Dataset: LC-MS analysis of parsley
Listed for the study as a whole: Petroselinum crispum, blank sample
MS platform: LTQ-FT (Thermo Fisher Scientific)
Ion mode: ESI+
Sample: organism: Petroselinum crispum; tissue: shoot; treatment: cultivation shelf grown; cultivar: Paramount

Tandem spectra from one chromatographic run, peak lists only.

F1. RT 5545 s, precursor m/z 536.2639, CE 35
below 4%: m/z 263.1843 / 265.1672
4-15%: m/z 385.0762 / 399.0792 / 487.1884 / 517.4614 / 518.3804
above 50% of base peak: m/z 505.1409

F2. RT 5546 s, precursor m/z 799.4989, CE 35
below 4%: m/z 291.2770 / 437.3684 / 505.3815 / 512.4515 / 725.7291
4-15%: m/z 311.2230 / 347.3179 / 367.3637 / 491.4319 / 508.3060 / 535.4769 / 549.5963 / 687.2218 / 743.4268 / 780.6100 / 781.5428
15-50%: m/z 455.3535 / 533.4191
above 50% of base peak: m/z 507.3335 / 511.3436 / 635.5390

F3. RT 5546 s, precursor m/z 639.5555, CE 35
4-15%: m/z 247.1614 / 329.3510 / 341.3237 / 359.1378 / 371.1292 / 391.2889 / 404.2809 / 413.3672 / 425.4228 / 443.2909 / 451.4102 / 455.5251 / 457.3918 / 470.5226 / 495.3912 / 537.4009 / 547.4396 / 551.4442 / 561.3572 / 581.5762 / 591.4339 / 592.5786 / 593.4435 / 595.2674 / 597.1964 / 609.3765
15-50%: m/z 369.3107 / 387.3318 / 406.4541 / 407.1664 / 579.4022 / 607.4542 / 611.5056 / 620.7911
above 50% of base peak: m/z 389.3364 / 621.5366

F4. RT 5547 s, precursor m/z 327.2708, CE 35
below 4%: m/z 129.9788 / 143.9972 / 157.1109 / 268.3008
4-15%: m/z 97.0314 / 110.9998 / 128.9648 / 143.0291 / 155.0027 / 213.1413 / 214.1775 / 227.1535 / 228.2088 / 249.2012 / 250.2405 / 269.2036 / 281.1400 / 282.2626 / 291.3507 / 292.1741
above 50% of base peak: m/z 309.2530 / 310.2285

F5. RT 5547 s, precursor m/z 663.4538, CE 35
below 4%: m/z 353.1805 / 437.0632 / 491.3951 / 509.0786 / 537.3748 / 635.4012
4-15%: m/z 385.1993 / 495.2903 / 519.4503 / 603.3831
15-50%: m/z 645.5350
above 50% of base peak: m/z 551.3167 / 607.3853

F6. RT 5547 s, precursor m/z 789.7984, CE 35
4-15%: m/z 313.1490 / 321.3920 / 405.2763 / 407.4633 / 417.3591 / 433.4207 / 451.3719 / 466.2095 / 511.5824 / 555.4508 / 563.3126 / 571.5056 / 589.5067 / 594.8076 / 607.3388 / 613.7274 / 623.5214 / 627.5756 / 630.9398 / 633.3099 / 689.5928 / 701.2632 / 727.5372 / 743.6147 / 745.4714 / 749.2595 / 759.2836 / 772.1166
15-50%: m/z 561.3901 / 617.5585 / 621.2708 / 655.3171 / 729.4162 / 754.2907 / 757.5316
above 50% of base peak: m/z 771.3651

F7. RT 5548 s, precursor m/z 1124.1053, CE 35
4-15%: m/z 809.4575 / 843.3109 / 851.7386 / 971.4493 / 974.8556 / 1038.4919 / 1040.0166
15-50%: m/z 471.4221 / 533.9846 / 605.5913 / 631.4144 / 639.3499 / 648.4189 / 685.5320 / 753.3473 / 756.0820 / 763.5931 / 786.9624 / 798.5956 / 824.8777 / 838.9189 / 868.7454 / 870.4004 / 970.5151 / 989.8164 / 1003.1425 / 1011.5334 / 1031.9037 / 1069.1372 / 1079.1711 / 1106.7302
above 50% of base peak: m/z 683.6069 / 734.9496 / 991.3193 / 1001.0507 / 1105.8181

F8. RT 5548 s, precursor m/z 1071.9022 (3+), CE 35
15-50%: m/z 447.4101 / 497.5043 / 498.1205 / 575.2699 / 623.2893 / 640.4660 / 676.7119 / 687.3922 / 695.4730 / 713.4872 / 805.2032 / 823.4130 / 825.6278 / 842.5153 / 897.6176 / 903.5133 / 907.9149 / 937.5776 / 956.2881 / 973.8242 / 983.2588 / 985.0148 / 999.5276 / 1000.3961 / 1011.7993 / 1027.9136 / 1039.9971 / 1074.0889
above 50% of base peak: m/z 496.6797 / 524.8250 / 726.6982 / 941.5448 / 1014.0601 / 1025.6423 / 1053.7056 / 1054.6842

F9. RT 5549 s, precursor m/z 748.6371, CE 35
15-50%: m/z 326.2761 / 376.2897 / 412.4719 / 419.1095 / 441.3526 / 448.2010 / 469.3115 / 496.5117 / 497.9011 / 518.6960 / 520.6946 / 539.7183 / 548.3382 / 550.4106 / 562.4656 / 568.3882 / 576.6182 / 580.4058 / 590.7872 / 592.1250 / 634.4964 / 638.2667 / 639.5670 / 646.7462 / 649.6009 / 674.9435 / 682.6049 / 685.5280 / 699.2481
above 50% of base peak: m/z 519.5402 / 656.1132 / 702.7426 / 705.5042 / 716.7028 / 730.5121 / 731.5295

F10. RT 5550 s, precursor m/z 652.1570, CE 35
4-15%: m/z 433.0257 / 565.1815 / 633.3683
15-50%: m/z 272.0927 / 520.2607
above 50% of base peak: m/z 271.0798 / 519.1326

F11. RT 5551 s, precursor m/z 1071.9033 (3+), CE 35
15-50%: m/z 398.7590 / 497.8257 / 518.5999 / 524.6691 / 591.3629 / 605.2152 / 623.2711 / 641.2916 / 670.7838 / 725.6298 / 729.2812 / 760.9897 / 848.9208 / 854.6753 / 863.5886 / 901.4106 / 908.7546 / 940.6299 / 943.6006 / 986.3048 / 1015.6626 / 1025.0793 / 1030.4402 / 1034.3961
above 50% of base peak: m/z 496.4119 / 574.9352 / 731.5380 / 739.3168 / 793.7191 / 811.7443 / 941.8275 / 979.3500 / 989.5172 / 1011.7291 / 1028.2935 / 1053.5857

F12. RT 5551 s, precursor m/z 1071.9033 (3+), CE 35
15-50%: m/z 427.2515 / 449.6275 / 537.4502 / 605.5439 / 621.4088 / 627.6294 / 657.1804 / 664.1843 / 665.5307 / 671.7322 / 701.6785 / 712.2717 / 762.2112 / 776.1243 / 778.5714 / 791.1256 / 815.6906 / 863.3950 / 866.3131 / 875.4673 / 877.6101 / 903.8613 / 912.1473 / 930.6577 / 957.8906 / 1022.8698 / 1025.9067 / 1032.4773 / 1041.8809 / 1055.7053 / 1443.6201
above 50% of base peak: m/z 747.5443 / 937.3616 / 956.5778 / 1002.4890 / 1053.6151

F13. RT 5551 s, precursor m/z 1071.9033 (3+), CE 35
15-50%: m/z 370.4134 / 400.5946 / 417.4471 / 495.1317 / 505.4818 / 546.3268 / 621.2615 / 647.6349 / 697.1550 / 790.5192 / 822.7380 / 859.4939 / 867.0636 / 890.5337 / 896.1294 / 899.6201 / 900.6190 / 905.8625 / 924.3575 / 956.1801 / 985.7173 / 987.6475 / 1012.6868 / 1043.9756 / 1073.8600 / 1185.4172 / 1235.6006 / 1355.9143 / 1356.8346 / 1409.2296
above 50% of base peak: m/z 704.5612 / 908.8403 / 1053.9014 / 1054.5886 / 1055.3805 / 1312.8623

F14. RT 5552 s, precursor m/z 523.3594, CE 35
4-15%: m/z 185.0056 / 506.2671
above 50% of base peak: m/z 184.0923 / 504.4691 / 505.4109

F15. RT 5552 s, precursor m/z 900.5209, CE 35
4-15%: m/z 324.3337 / 345.2541 / 383.3468 / 446.8175 / 491.1205 / 563.7930 / 587.1118 / 633.6190 / 634.6935 / 668.7850 / 673.6470 / 675.9191 / 705.2758 / 718.5261 / 719.4467 / 731.7713 / 736.9361 / 758.0106 / 761.3539 / 766.0375 / 769.2275 / 770.5703 / 772.6498 / 774.5995 / 813.4804 / 816.9085 / 827.8738 / 833.4316 / 838.3070 / 852.5071 / 864.0952 / 893.3134
15-50%: m/z 700.7739 / 867.7525 / 881.5731
above 50% of base peak: m/z 882.4819

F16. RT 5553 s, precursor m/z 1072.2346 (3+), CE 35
4-15%: m/z 390.3671 / 432.4853 / 667.2362 / 719.5049 / 740.3914 / 957.4728 / 969.1155 / 972.0753 / 986.7897 / 1003.6790 / 1010.4730 / 1027.5771 / 1035.8264 / 1036.4312 / 1038.9443 / 1300.2905
15-50%: m/z 398.3212 / 462.4467 / 537.4542 / 547.5111 / 608.5985 / 645.5563 / 800.7396 / 806.4506 / 843.0918 / 853.6968 / 875.6091 / 879.7571 / 918.4609 / 926.6758 / 937.6372 / 997.8599 / 1013.7666 / 1025.6602 / 1028.9927
above 50% of base peak: m/z 1053.7268

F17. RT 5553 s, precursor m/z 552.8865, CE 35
4-15%: m/z 226.9800 / 241.0372 / 247.0114 / 273.1620 / 293.3077 / 335.1870 / 361.0960 / 381.3502 / 385.3173 / 400.1350 / 418.2538 / 421.3240 / 435.0735 / 451.7242 / 470.6627 / 485.4706 / 506.2766 / 521.4471
15-50%: m/z 287.1736 / 312.9158 / 363.2895 / 403.3752 / 465.3598 / 467.3624 / 492.7579 / 493.4830 / 495.4271 / 496.3625 / 503.3019 / 508.4133 / 509.4608 / 517.2670 / 522.5836
above 50% of base peak: m/z 507.2879 / 534.4833 / 535.4378

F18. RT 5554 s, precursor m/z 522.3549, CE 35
4-15%: m/z 185.0196
above 50% of base peak: m/z 184.0374 / 504.5010 / 505.4793

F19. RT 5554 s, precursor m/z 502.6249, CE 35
4-15%: m/z 177.0900 / 178.9169 / 206.0610 / 225.2376 / 243.2575 / 260.0522 / 263.0276 / 268.2561 / 274.2120 / 280.2805 / 289.3240 / 298.1602 / 310.3147 / 330.2469 / 337.3224 / 348.4181 / 354.2170 / 359.0392 / 363.2554 / 367.1024 / 375.3143 / 398.4299 / 415.2082 / 421.1843 / 439.4673 / 443.4618 / 444.4204 / 446.4262 / 456.2768 / 467.3044 / 470.3945 / 474.4970 / 493.5265
15-50%: m/z 466.3572 / 485.4264
above 50% of base peak: m/z 484.4970

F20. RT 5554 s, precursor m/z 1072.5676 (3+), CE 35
15-50%: m/z 316.0231 / 352.9854 / 432.4971 / 497.3549 / 583.3439 / 720.5669 / 742.9076 / 775.5212 / 895.7010 / 906.7229 / 925.2556 / 926.0021 / 986.3600 / 1055.2754 / 1189.8740 / 1270.8190 / 1737.8260 / 1890.7316
above 50% of base peak: m/z 396.0384 / 399.4667 / 438.4745 / 573.6392 / 582.5749 / 703.4054 / 747.7222 / 762.4738 / 874.4886 / 890.0850 / 902.5970 / 979.6074 / 983.6274 / 1015.3109 / 1028.8254 / 1043.1891 / 1054.6200 / 1255.5618

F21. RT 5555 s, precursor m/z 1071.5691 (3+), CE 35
15-50%: m/z 437.8741 / 475.2198 / 496.4951 / 524.4871 / 533.4537 / 640.5409 / 699.2310 / 746.4937 / 758.8816 / 772.7036 / 787.8031 / 791.5517 / 803.5402 / 824.4816 / 876.7006 / 880.9546 / 906.7167 / 911.3413 / 939.6444 / 977.9680 / 982.2083 / 996.9094 / 1012.9524 / 1024.5846 / 1025.7472 / 1052.6625 / 1053.6857 / 1054.6084 / 1596.4305
above 50% of base peak: m/z 702.6564 / 811.1401 / 815.6172 / 923.7732 / 969.3640 / 987.6075 / 1027.1295

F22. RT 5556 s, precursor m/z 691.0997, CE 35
4-15%: m/z 271.2119 / 293.1200 / 317.2722 / 381.3209 / 425.1653 / 460.3302 / 503.3108 / 513.8602 / 601.2653
15-50%: m/z 270.2015 / 324.8019 / 327.2483 / 379.0932 / 420.0483 / 427.3143 / 440.4735 / 485.9193 / 491.3217 / 512.9178 / 519.4648 / 588.6613 / 591.4299 / 593.1440 / 598.3218 / 615.5864 / 623.6408 / 630.5649 / 632.5677 / 633.4985 / 640.7420 / 646.4909 / 647.4688 / 673.8847
above 50% of base peak: m/z 492.2698 / 672.3244 / 673.2534

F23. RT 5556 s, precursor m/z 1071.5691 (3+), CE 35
4-15%: m/z 316.0315 / 684.4009 / 825.7758 / 894.5759 / 913.6125 / 981.3766 / 996.0308 / 1017.4041
15-50%: m/z 423.3781 / 463.7335 / 490.1874 / 533.6050 / 679.5077 / 737.2269 / 793.9448 / 868.8831 / 916.6560 / 933.8601 / 938.6979 / 943.9746 / 1025.9689 / 1027.2871 / 1029.5818 / 1055.0585 / 1055.9658 / 1119.2192 / 1348.0265 / 1545.3185
above 50% of base peak: m/z 503.2794 / 616.6287 / 759.7253 / 883.0038 / 998.7263 / 1054.2356 / 1313.4393 / 1470.1134

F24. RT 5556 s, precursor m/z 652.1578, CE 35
below 4%: m/z 433.0813
4-15%: m/z 272.1189 / 520.1796 / 565.0847 / 633.4093
above 50% of base peak: m/z 271.0911 / 519.1452

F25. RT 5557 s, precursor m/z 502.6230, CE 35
4-15%: m/z 209.1072 / 266.1912 / 285.3003 / 289.0027 / 312.7245 / 315.7985 / 319.3059 / 331.4034 / 340.3987 / 350.1012 / 351.1674 / 352.3010 / 368.4427 / 369.3654 / 374.2163 / 389.4479 / 398.7500 / 413.1334 / 417.3753 / 428.4256 / 437.7755 / 440.2068 / 442.0271 / 444.2807 / 446.4958 / 452.8232 / 456.7785 / 458.3283 / 459.3197
15-50%: m/z 295.2929 / 354.0776 / 410.3622 / 466.7441 / 471.2535
above 50% of base peak: m/z 484.3590 / 485.3489

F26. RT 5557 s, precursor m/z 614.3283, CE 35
4-15%: m/z 335.3016 / 341.6612 / 349.1490 / 383.2622 / 385.2603 / 389.3553 / 390.8964 / 392.2664 / 396.4810 / 443.3524 / 449.4691 / 465.4837 / 479.2697 / 490.3353 / 521.1661 / 522.4248 / 526.4829 / 537.4135 / 539.2268 / 540.2361 / 541.7435 / 553.4620 / 555.4865 / 557.6236 / 564.4008 / 568.7869 / 569.7863 / 570.5042 / 577.4200 / 585.4451 / 586.5954 / 591.0596
15-50%: m/z 441.6793 / 567.5633
above 50% of base peak: m/z 595.5083 / 596.4955

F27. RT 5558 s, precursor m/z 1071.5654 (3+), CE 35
4-15%: m/z 621.3546 / 803.6034 / 864.6469 / 1026.8938 / 1052.7067 / 1103.1860
15-50%: m/z 327.4568 / 424.2421 / 485.4883 / 496.7836 / 503.4933 / 541.0435 / 624.7280 / 693.4631 / 710.6609 / 716.6901 / 746.6387 / 790.1288 / 825.3453 / 831.8711 / 844.5569 / 873.0923 / 924.0408 / 932.5533 / 937.5785 / 968.8370 / 995.1394 / 1007.9207 / 1010.9047 / 1015.4171 / 1035.2881 / 1052.0967
above 50% of base peak: m/z 887.6769 / 985.4216 / 1025.7936 / 1053.6882

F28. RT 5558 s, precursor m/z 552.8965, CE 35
4-15%: m/z 282.3036 / 311.3841 / 339.0095 / 354.2650 / 381.2535 / 384.9273 / 393.3936 / 407.2914 / 451.4331 / 452.3901 / 458.8879 / 462.2626 / 466.6974 / 478.3664 / 485.3666 / 490.7537 / 491.4747 / 497.1926 / 499.0107 / 506.3799 / 516.3839 / 520.5081 / 523.5035
15-50%: m/z 373.3387 / 465.3459 / 479.3841 / 493.3748 / 495.4330 / 496.2452 / 503.3320 / 507.4737 / 509.4860 / 517.3444 / 524.8144
above 50% of base peak: m/z 534.3322 / 535.4230

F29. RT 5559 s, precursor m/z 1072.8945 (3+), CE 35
15-50%: m/z 324.2401 / 334.5665 / 415.1635 / 419.4330 / 433.5051 / 472.5989 / 486.3874 / 489.6022 / 496.9357 / 557.3181 / 592.2382 / 662.6041 / 675.5488 / 682.6167 / 684.1477 / 781.6579 / 823.6096 / 844.5388 / 861.9454 / 900.0022 / 927.7557 / 930.6616 / 938.4681 / 959.7092 / 960.6791 / 964.7268 / 982.5344 / 996.6941 / 1032.4778 / 1055.3823 / 1221.0420
above 50% of base peak: m/z 624.6324 / 745.2437 / 879.8607 / 1054.6752 / 1470.3727

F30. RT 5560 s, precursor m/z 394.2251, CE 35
4-15%: m/z 348.3542 / 375.3206 / 376.3480
15-50%: m/z 278.1299
above 50% of base peak: m/z 296.1742
